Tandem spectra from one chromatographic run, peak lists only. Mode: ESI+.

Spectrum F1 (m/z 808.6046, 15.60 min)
[603.9213,53] [577.3948,64] [166.0817,205] [140.0661,1000]

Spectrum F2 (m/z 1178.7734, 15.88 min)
[1178.7743,90] [1111.2935,65] [1110.7919,252] [1077.2971,70] [1076.7961,155] [1043.8040,60] [1043.3042,69] [1042.8011,752] [1009.3089,114] [1008.8093,198] [975.8046,44] [975.3122,60] [974.8118,574] [940.8189,129] [907.8311,73] [906.8255,1000] [872.8375,42] [838.8381,553] [770.8503,646] [702.8631,270] [634.8761,287] [566.8907,182] [498.9024,195] [430.9131,222] [362.9238,235] [226.9510,520] [158.9637,60]

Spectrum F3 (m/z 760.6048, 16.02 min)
[556.8637,220] [503.9028,53] [498.8929,82] [420.8852,357] [362.9241,260] [352.9016,238] [216.9209,158] [166.0837,64] [140.0687,1000]

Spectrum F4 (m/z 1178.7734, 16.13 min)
[1178.7747,70] [1111.7822,46] [1110.7859,360] [1077.2874,85] [1076.7913,191] [1043.3003,122] [1042.7960,843] [1009.3142,81] [1008.8015,214] [975.8114,61] [975.3095,61] [974.8113,660] [940.8105,214] [907.8175,63] [906.8228,1000] [872.8210,52] [838.8347,639] [771.8511,46] [770.8479,792] [702.8604,422] [634.8735,260] [566.8864,177] [498.8979,233] [430.9130,278] [362.9257,217] [226.9515,540] [158.9632,56] [90.9758,93]

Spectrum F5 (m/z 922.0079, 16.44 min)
[921.9995,1000] [854.8249,47] [739.8823,532] [702.8622,80] [671.8492,200] [603.9121,396] [603.8190,154] [566.8818,210] [515.3665,57] [514.8690,63] [467.9414,44] [377.9783,47]

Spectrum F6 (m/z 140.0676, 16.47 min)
[96.0783,1000] [94.0641,769] [82.0559,102] [81.9171,84] [81.8985,409] [81.1108,146] [52.9996,384]

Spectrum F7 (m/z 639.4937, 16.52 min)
[639.4952,1000] [606.4072,11] [606.3062,198] [572.2891,12] [571.1070,57] [457.0041,81] [367.0513,111] [360.2037,11] [290.8336,9] [141.0336,8] [106.0139,11]

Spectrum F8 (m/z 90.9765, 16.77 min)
[65.0361,534] [63.0615,67] [63.0229,817] [46.9865,1000]

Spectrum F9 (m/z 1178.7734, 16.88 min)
[1178.7666,123] [1110.7791,247] [1077.2886,57] [1076.7847,92] [1043.2812,56] [1042.7941,828] [1009.7986,65] [1009.2991,53] [1008.7956,91] [975.3037,44] [974.8070,385] [940.8112,96] [906.8190,1000] [838.8319,499] [771.8412,83] [770.8469,732] [702.8592,256] [634.8725,191] [566.8837,70] [499.8970,41] [498.8969,108] [430.9121,197] [362.9241,166] [226.9489,292]

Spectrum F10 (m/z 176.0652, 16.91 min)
[62.9983,191] [62.9799,1000]

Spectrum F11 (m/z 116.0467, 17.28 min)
[71.0439,646] [70.0561,91] [70.0373,650] [57.0307,381] [56.0214,396] [44.0506,44] [44.0252,1000] [42.0095,481]

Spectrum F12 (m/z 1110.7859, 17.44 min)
[1110.7947,124] [1064.4845,67] [1043.9358,44] [1042.8135,267] [1042.6115,94] [974.8152,905] [974.7131,96] [952.3603,68] [907.3340,131] [906.8259,945] [906.5000,63] [839.1601,69] [838.8309,1000] [771.3990,42] [770.8350,765] [702.8458,904] [685.4083,157] [680.9243,81] [634.8519,317] [566.8638,260] [498.8690,123] [444.9205,108] [430.8802,390] [226.9149,623]

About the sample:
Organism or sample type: Homo sapiens
Mass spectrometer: 6545 Q-TOF LC/MS
Gradient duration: 120 min
Dose: 10 uL injection
Dataset: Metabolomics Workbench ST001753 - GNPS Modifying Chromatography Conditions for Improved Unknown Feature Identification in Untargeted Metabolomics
